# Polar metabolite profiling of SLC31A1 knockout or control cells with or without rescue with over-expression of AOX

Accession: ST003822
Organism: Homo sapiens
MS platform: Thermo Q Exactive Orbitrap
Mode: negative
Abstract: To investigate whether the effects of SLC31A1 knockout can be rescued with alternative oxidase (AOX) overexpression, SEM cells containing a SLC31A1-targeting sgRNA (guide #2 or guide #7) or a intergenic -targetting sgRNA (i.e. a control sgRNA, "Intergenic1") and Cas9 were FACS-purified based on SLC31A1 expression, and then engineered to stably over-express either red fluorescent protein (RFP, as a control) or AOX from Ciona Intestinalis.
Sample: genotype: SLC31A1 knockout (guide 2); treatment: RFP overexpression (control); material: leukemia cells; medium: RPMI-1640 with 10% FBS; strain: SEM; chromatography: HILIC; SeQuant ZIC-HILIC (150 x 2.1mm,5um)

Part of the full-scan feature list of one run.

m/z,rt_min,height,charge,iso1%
76.970,16.31,3.0e5,-,-
89.024,16.34,6.3e5,-,-
357.011,16.44,7.9e4,1,16
129.019,16.47,7.7e5,-,-
127.004,16.47,3.7e5,-,-
115.004,16.47,1.9e5,-,-
154.948,16.49,3.2e5,-,-
328.926,16.54,2.1e5,-,-
80.965,16.60,5.4e5,-,-
166.055,16.60,1.0e5,-,-
128.035,16.62,7.0e5,-,-
127.004,16.67,3.7e5,-,-
80.965,16.88,5.3e5,-,-
314.886,16.91,1.0e5,1,21
89.024,16.96,6.2e5,-,-
99.009,16.96,4.2e5,-,-
127.004,16.96,3.6e5,-,-
250.948,16.96,1.6e5,-,-
128.035,16.98,7.5e5,-,-
80.965,17.04,5.4e5,-,-
128.035,17.09,7.2e5,-,-
154.960,17.11,1.1e5,-,-
127.004,17.14,3.1e5,-,-
94.993,17.14,2.7e5,-,-
172.971,17.19,1.2e5,-,-
127.004,17.30,3.1e5,-,-
365.994,17.30,1.2e5,1,15
129.020,17.32,7.4e5,-,-
99.009,17.35,3.9e5,-,-
254.919,17.42,1.0e5,-,-
122.968,17.43,1.9e5,-,-
180.958,17.43,9.8e4,-,-
204.914,17.43,9.3e4,-,-
94.993,17.45,2.5e5,-,-
354.879,17.48,7.1e4,-,-
244.906,17.50,1.2e5,-,-
246.930,17.50,8.7e4,-,-
310.878,17.52,9.7e4,-,-
129.019,17.53,6.8e5,-,-
128.035,17.56,6.7e5,-,-
80.012,17.61,4.8e5,-,-
120.972,17.61,8.8e4,-,-
128.035,17.63,7.1e5,-,-
129.019,17.63,6.8e5,-,-
127.004,17.63,3.9e5,-,-
76.970,17.63,3.0e5,-,-
99.009,17.68,3.8e5,-,-
110.025,17.68,2.7e5,-,-
878.716,17.68,9.5e4,-,-
162.968,17.71,2.2e5,-,-
163.015,17.71,1.4e5,-,-
200.958,17.71,1.1e5,-,-
845.231,17.71,1.0e5,-,-
84.991,17.71,8.1e4,-,-
162.953,17.73,4.1e5,-,-
129.031,17.73,1.2e5,-,-
122.931,17.76,9.6e4,-,-
129.092,17.76,8.7e4,-,-
244.906,17.76,8.5e4,-,-
74.962,17.76,8.2e4,-,-
284.958,17.76,7.3e4,-,-
162.967,17.78,4.0e5,-,-
294.921,17.78,2.5e5,-,-
91.639,17.78,1.9e5,-,-
182.923,17.78,1.5e5,-,-
354.892,17.78,1.1e5,-,-
188.870,17.78,7.6e4,-,-
305.920,17.78,7.2e4,-,-
127.004,17.81,3.0e5,-,-
792.247,17.81,1.7e5,-,-
205.974,17.81,1.7e5,-,-
116.963,17.81,1.4e5,-,-
286.891,17.83,3.6e5,-,-
352.863,17.83,3.0e5,-,-
315.902,17.83,9.0e4,-,-
684.113,17.83,8.3e4,-,-
272.922,17.83,1.1e6,-,-
180.926,17.83,4.7e5,-,-
378.886,17.83,2.5e5,-,-
270.961,17.83,2.3e5,-,-
182.989,17.83,2.3e5,-,-
944.028,17.83,2.0e5,-,-
229.023,17.83,1.8e5,-,-
81.991,17.83,1.3e5,-,-
699.778,17.83,1.0e5,-,-
73.978,17.83,1.0e5,-,-
70.313,17.83,7.8e4,-,-
73.727,17.83,7.3e4,-,-
268.895,17.85,8.4e4,-,-
96.988,17.86,1.5e6,-,-
184.968,17.86,1.3e6,-,-
164.978,17.86,1.3e6,-,-
522.863,17.86,6.6e5,-,-
124.002,17.86,6.1e5,-,-
246.898,17.86,4.6e5,-,-
227.022,17.86,2.1e5,-,-
122.962,17.86,2.0e5,-,-
165.973,17.86,1.9e5,-,-
229.028,17.86,1.6e5,-,-
498.819,17.86,1.1e5,-,-
368.385,17.87,1.4e6,1,7
694.805,17.87,1.3e5,-,-
527.330,17.87,1.1e5,-,-
540.821,17.87,7.2e4,-,-
601.808,17.87,7.2e4,-,-
140.978,17.88,1.4e6,-,-
758.760,17.88,1.4e6,-,-
230.936,17.88,1.2e6,-,-
441.864,17.88,1.2e6,-,-
206.950,17.88,1.0e6,-,-
767.419,17.88,6.4e5,-,-
860.053,17.88,5.0e5,-,-
147.963,17.88,4.1e5,-,-
124.972,17.88,3.7e5,-,-
91.639,17.88,3.6e5,-,-
134.973,17.88,3.6e5,-,-
294.921,17.88,3.4e5,-,-
408.884,17.88,3.4e5,-,-
560.819,17.88,3.4e5,-,-
692.786,17.88,3.0e5,-,-
898.212,17.88,2.8e5,-,-
567.832,17.88,2.7e5,-,-
696.775,17.88,2.7e5,-,-
162.970,17.88,2.6e5,-,-
449.862,17.88,2.4e5,-,-
951.196,17.88,1.9e5,-,-
138.999,17.88,1.9e5,-,-
271.946,17.88,1.7e5,-,-
571.822,17.88,1.6e5,-,-
288.888,17.88,1.5e5,-,-
76.200,17.88,1.5e5,-,-
123.004,17.88,1.4e5,-,-
182.005,17.88,1.3e5,-,-
478.858,17.88,1.3e5,-,-
122.931,17.88,1.1e5,-,-
242.946,17.88,1.0e5,-,-
386.883,17.88,1.0e5,-,-
334.734,17.88,8.8e4,-,-
85.752,17.88,8.4e4,-,-
483.874,17.90,1.2e5,-,-
226.018,17.90,1.4e6,-,-
908.713,17.90,1.2e6,-,-
877.714,17.90,1.1e6,1,17
312.915,17.90,1.0e6,-,-
171.961,17.90,7.7e5,-,-
362.892,17.90,6.8e5,-,-
739.262,17.90,6.4e5,2,61
442.866,17.90,6.3e5,-,-
789.409,17.90,5.4e5,-,-
873.384,17.90,5.3e5,-,-
654.791,17.90,4.6e5,-,-
244.963,17.90,4.1e5,-,-
760.759,17.90,3.3e5,-,-
931.196,17.90,3.2e5,-,-
878.215,17.90,2.7e5,2,71
315.402,17.90,2.5e5,2,60
580.314,17.90,2.4e5,-,-
779.764,17.90,2.4e5,-,-
162.904,17.90,2.1e5,-,-
838.399,17.90,1.9e5,-,-
220.919,17.90,1.8e5,-,-
103.413,17.90,1.7e5,-,-
335.398,17.90,1.7e5,-,-
228.837,17.90,1.5e5,-,-
646.791,17.90,1.3e5,-,-
574.821,17.90,1.3e5,-,-
82.087,17.90,1.2e5,-,-
355.902,17.90,1.2e5,-,-
200.958,17.90,1.1e5,-,-
434.857,17.90,1.1e5,-,-
115.004,17.90,8.9e4,-,-
466.858,17.90,8.9e4,-,-
352.946,17.90,7.5e4,-,-
613.302,17.92,5.9e5,-,-
243.979,17.92,4.3e5,-,-
237.932,17.92,3.7e5,-,-
686.782,17.92,3.0e5,-,-
683.778,17.92,1.3e5,-,-
600.818,17.92,1.0e5,-,-
297.915,17.92,9.0e4,-,-
401.078,17.92,8.2e4,-,-
441.895,17.92,8.2e4,-,-
408.857,17.92,7.3e4,-,-
844.729,17.93,1.3e6,1,26
82.975,17.93,1.1e6,-,-
256.927,17.93,8.4e5,-,-
484.851,17.93,6.0e5,-,-
838.064,17.93,5.4e5,-,-
402.884,17.93,5.0e5,-,-
683.444,17.93,4.5e5,-,-
825.232,17.93,4.1e5,-,-
759.766,17.93,3.8e5,-,-
505.848,17.93,3.8e5,-,-
156.955,17.93,2.6e5,-,-
79.865,17.93,2.5e5,-,-
122.972,17.93,2.4e5,-,-
628.831,17.93,2.4e5,-,-
248.895,17.93,1.6e5,-,-
73.978,17.93,1.5e5,-,-
115.076,17.93,1.4e5,-,-
587.853,17.93,1.3e5,-,-
222.927,17.93,1.3e5,-,-
100.219,17.93,1.1e5,-,-
85.029,17.93,1.1e5,-,-
350.929,17.93,1.1e5,-,-
698.278,17.93,9.6e4,-,-
655.291,17.93,7.5e4,-,-
253.927,17.95,1.4e6,-,-
399.885,17.95,1.2e6,-,-
588.837,17.95,4.3e5,-,-
468.856,17.95,3.9e5,-,-
673.800,17.95,3.3e5,-,-
392.856,17.95,2.5e5,-,-
590.815,17.95,1.7e5,-,-
420.865,17.95,1.1e5,-,-
661.452,17.95,8.9e4,-,-
555.826,17.95,8.8e4,-,-
363.887,17.95,8.1e4,-,-
187.956,17.95,1.4e6,-,-
277.925,17.95,1.0e6,-,-
864.725,17.95,8.0e5,-,-
526.829,17.95,7.8e5,1,13
802.744,17.95,7.5e5,-,-
950.693,17.95,7.1e5,-,-
983.679,17.95,6.5e5,-,-
719.266,17.95,6.1e5,2,95
633.297,17.95,5.7e5,2,78
686.281,17.95,5.6e5,-,-
547.828,17.95,5.5e5,-,-
772.250,17.95,5.3e5,-,-
560.318,17.95,4.6e5,-,-
295.406,17.95,4.4e5,-,-
970.690,17.95,4.3e5,-,-
895.374,17.95,3.8e5,-,-
845.231,17.95,3.7e5,-,-
91.639,17.95,3.7e5,-,-
653.798,17.95,3.6e5,-,-
866.724,17.95,2.5e5,-,-
96.977,17.95,2.1e5,-,-
230.948,17.95,2.0e5,-,-
454.352,17.95,1.9e5,2,63
82.973,17.95,1.7e5,-,-
812.749,17.95,1.7e5,-,-
648.121,17.95,1.7e5,-,-
684.112,17.95,1.7e5,-,-
458.827,17.95,1.7e5,-,-
394.853,17.95,1.6e5,-,-
354.861,17.95,1.2e5,-,-
354.892,17.95,1.2e5,-,-
401.084,17.95,1.2e5,-,-
191.951,17.95,1.1e5,-,-
559.324,17.95,1.0e5,-,-
72.535,17.95,1.0e5,-,-
85.752,17.95,9.9e4,-,-
540.820,17.95,7.3e4,-,-
334.930,17.97,1.5e5,-,-
897.710,17.98,1.1e6,-,-
189.943,17.98,7.2e5,-,-
508.836,17.98,4.5e5,-,-
150.963,17.98,3.6e5,-,-
548.829,17.98,3.5e5,-,-
481.887,17.98,3.5e5,-,-
400.841,17.98,3.3e5,-,-
228.841,17.98,1.9e5,-,-
188.932,17.98,1.7e5,-,-
586.820,17.98,1.2e5,-,-
285.990,17.98,9.9e4,-,-
138.015,17.98,9.8e4,-,-
480.853,18.00,8.9e5,-,-
620.816,18.00,2.1e5,-,-
489.853,18.00,1.7e5,-,-
268.895,18.00,9.1e4,-,-
401.370,18.00,1.5e6,-,-
482.871,18.00,1.2e6,-,-
336.901,18.00,1.0e6,-,-
164.964,18.00,9.9e5,-,-
163.994,18.00,6.7e5,-,-
754.088,18.00,6.5e5,-,-
343.897,18.00,5.8e5,-,-
732.095,18.00,5.7e5,-,-
228.920,18.00,5.6e5,-,-
270.929,18.00,5.5e5,-,-
375.923,18.00,5.1e5,1,15
614.805,18.00,4.8e5,-,-
334.876,18.00,3.9e5,-,-
185.976,18.00,3.5e5,-,-
706.785,18.00,3.1e5,-,-
225.969,18.00,3.0e5,-,-
99.006,18.00,3.0e5,-,-
162.905,18.00,2.6e5,-,-
789.744,18.00,2.1e5,-,-
966.019,18.00,1.8e5,-,-
306.922,18.00,1.7e5,-,-
645.293,18.00,1.6e5,-,-
832.746,18.00,1.6e5,-,-
172.958,18.00,1.4e5,-,-
417.903,18.00,1.4e5,-,-
383.889,18.00,1.3e5,-,-
83.726,18.00,1.2e5,-,-
229.966,18.00,1.1e5,-,-
335.931,18.00,1.1e5,-,-
73.727,18.00,9.0e4,-,-
322.889,18.00,8.0e4,-,-
285.006,18.00,7.2e4,-,-
268.955,18.02,8.1e4,-,-
227.948,18.03,1.1e6,-,-
465.856,18.03,8.2e5,1,7
666.283,18.03,6.8e5,-,-
190.944,18.03,4.6e5,-,-
228.941,18.03,4.5e5,-,-
188.931,18.03,2.5e5,-,-
334.913,18.03,2.4e5,-,-
372.894,18.03,2.0e5,-,-
205.974,18.03,1.8e5,-,-
387.879,18.03,1.6e5,-,-
188.956,18.03,1.6e5,-,-
84.991,18.03,1.4e5,-,-
417.862,18.03,1.1e5,-,-
305.920,18.03,1.0e5,-,-
687.285,18.03,8.6e4,-,-
190.955,18.05,9.6e5,-,-
296.920,18.05,6.7e5,-,-
895.707,18.05,1.6e5,-,-
101.989,18.05,1.3e5,-,-
189.009,18.05,8.6e4,-,-
122.025,18.05,8.3e4,-,-
779.764,18.07,1.9e5,-,-
188.948,18.07,1.7e5,-,-
182.989,18.07,1.6e5,-,-
254.929,18.07,9.1e4,-,-
228.917,18.10,2.0e5,-,-
122.972,18.10,1.9e5,-,-
211.953,18.10,1.8e5,-,-
378.886,18.10,1.3e5,-,-
200.958,18.10,1.2e5,-,-
813.739,18.10,1.1e5,-,-
412.886,18.10,9.2e4,-,-
266.929,18.12,2.1e5,-,-
146.987,18.12,1.2e5,-,-
527.331,18.12,1.1e5,-,-
71.014,18.12,8.5e4,-,-
111.020,18.15,8.6e4,-,-
98.024,18.15,8.0e4,-,-
114.020,18.15,7.6e4,-,-
228.014,18.15,7.5e4,-,-
112.988,18.17,1.1e5,-,-
852.717,18.20,1.5e5,-,-
180.958,18.20,9.9e4,-,-
461.838,18.22,1.2e5,-,-
673.770,18.22,4.4e5,1,25
726.752,18.22,3.8e5,-,-
746.748,18.22,3.5e5,-,-
640.783,18.22,3.3e5,-,-
620.786,18.22,2.8e5,1,19
779.735,18.22,2.5e5,-,-
567.802,18.22,2.5e5,1,17
693.767,18.22,2.4e5,1,23
799.732,18.22,2.1e5,-,-
127.004,18.22,1.9e5,-,-
885.700,18.22,1.8e5,-,-
832.716,18.22,1.8e5,-,-
228.947,18.22,1.2e5,-,-
938.680,18.22,1.2e5,-,-
376.372,18.22,9.8e4,-,-
356.375,18.22,9.1e4,-,-
674.273,18.22,7.9e4,-,-
564.800,18.22,7.5e4,-,-
630.774,18.22,7.4e4,-,-
408.856,18.24,1.3e6,1,10
355.873,18.24,1.1e6,1,10
628.774,18.24,9.1e5,-,-
375.869,18.24,8.3e5,1,14
562.801,18.24,7.2e5,-,-
668.765,18.24,1.8e5,1,15
587.799,18.24,1.3e5,-,-
840.707,18.25,6.2e5,-,-
946.672,18.25,3.3e5,-,-
162.968,18.25,2.8e5,-,-
860.702,18.25,1.3e5,-,-
415.859,18.25,1.2e5,-,-
409.357,18.25,9.8e4,-,-
774.733,18.25,9.1e4,-,-
481.830,18.25,8.3e4,-,-
538.838,18.25,7.6e4,-,-
734.739,18.27,4.7e5,-,-
383.857,18.27,2.8e5,1,19
681.757,18.27,1.7e5,1,23
469.824,18.27,1.6e5,-,-
701.753,18.27,1.5e5,-,-
754.737,18.27,1.4e5,-,-
787.722,18.27,1.2e5,-,-
629.776,18.27,8.2e4,-,-
312.894,18.27,7.7e4,-,-
648.770,18.29,1.9e5,-,-
498.845,18.29,1.0e5,-,-
595.786,18.29,1.0e5,-,-
522.806,18.30,1.4e6,1,6
284.899,18.30,5.1e5,-,-
644.748,18.30,3.9e5,-,-
285.933,18.30,2.8e5,-,-
